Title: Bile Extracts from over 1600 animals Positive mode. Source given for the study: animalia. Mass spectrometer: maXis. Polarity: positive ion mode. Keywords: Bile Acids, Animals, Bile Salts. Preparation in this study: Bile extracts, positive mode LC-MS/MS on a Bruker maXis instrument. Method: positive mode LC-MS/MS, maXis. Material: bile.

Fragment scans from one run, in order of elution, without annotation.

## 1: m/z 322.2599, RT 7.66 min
184.070	1.00
250.249	0.34
264.264	0.18
124.991	0.13
251.249	0.11
320.301	0.07
236.232	0.05
185.066	0.04
228.228	0.04
252.253	0.04
214.197	0.03
320.241	0.03
265.253	0.03
163.143	0.03

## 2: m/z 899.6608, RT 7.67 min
397.307	1.00
395.293	0.95
255.207	0.52
413.303	0.48
271.204	0.39
253.192	0.35
396.293	0.32
398.312	0.27
414.297	0.15
256.212	0.14
431.311	0.12
273.219	0.12
203.176	0.11
257.227	0.08

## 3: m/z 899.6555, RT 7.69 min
395.290	1.00
397.309	0.81
255.207	0.61
413.303	0.51
253.190	0.48
271.205	0.38
396.297	0.27
398.313	0.21
414.304	0.14
184.071	0.13
415.317	0.13
254.198	0.13
272.206	0.12
431.312	0.11

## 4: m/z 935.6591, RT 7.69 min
935.653	1.00
933.644	1.00
410.317	0.29
409.310	0.17
411.315	0.17
396.304	0.15
415.309	0.15
255.207	0.15
256.208	0.14
397.291	0.14
395.286	0.13
253.192	0.11
184.069	0.10
485.322	0.10

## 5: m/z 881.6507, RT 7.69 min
395.293	1.00
397.308	0.87
255.210	0.65
253.195	0.53
271.202	0.48
398.309	0.39
184.072	0.35
396.296	0.33
363.303	0.26
413.303	0.22
379.296	0.21
411.295	0.17
272.201	0.16
254.193	0.16

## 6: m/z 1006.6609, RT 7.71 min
504.311	1.00
397.310	0.53
395.290	0.49
255.209	0.47
505.316	0.45
522.318	0.44
540.334	0.44
253.191	0.29
574.338	0.29
271.204	0.28
379.300	0.26
413.301	0.25
558.350	0.23
238.073	0.19

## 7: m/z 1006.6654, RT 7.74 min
504.312	1.00
522.324	0.37
395.291	0.35
397.308	0.35
540.332	0.35
255.209	0.30
271.205	0.28
505.315	0.26
238.072	0.25
558.344	0.25
574.340	0.25
413.304	0.21
379.296	0.20
523.324	0.16

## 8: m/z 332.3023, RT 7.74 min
184.070	1.00
332.305	0.43
250.250	0.42
122.067	0.20
124.993	0.14
264.265	0.14
265.274	0.07
251.262	0.06
236.231	0.04
136.076	0.04
330.326	0.04
185.074	0.03
214.197	0.03
208.213	0.03

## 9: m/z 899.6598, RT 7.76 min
397.311	1.00
255.209	0.55
395.296	0.54
413.303	0.42
398.308	0.29
271.201	0.28
253.193	0.21
285.257	0.18
257.223	0.16
396.293	0.13
184.073	0.11
431.318	0.10
273.217	0.10
415.318	0.09

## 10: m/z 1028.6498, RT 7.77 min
903.634	1.00
904.639	0.63
905.634	0.17
184.073	0.05
455.296	0.05
906.622	0.05
903.437	0.05
580.331	0.03
806.601	0.03
562.320	0.03
413.311	0.02
905.476	0.02
683.507	0.02
471.291	0.02

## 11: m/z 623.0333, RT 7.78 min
540.006	1.00
623.031	0.98
477.988	0.47
393.967	0.41
558.017	0.35
415.973	0.26
455.988	0.24
475.987	0.24
539.939	0.22
413.973	0.20
541.012	0.12
331.948	0.11
125.988	0.10
351.945	0.10

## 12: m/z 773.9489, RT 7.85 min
184.070	1.00
204.083	0.28
186.071	0.19
274.090	0.19
548.545	0.12
264.268	0.11
366.139	0.11
144.059	0.07
549.547	0.06
530.531	0.05
292.106	0.05
265.270	0.04
126.048	0.04
168.060	0.03
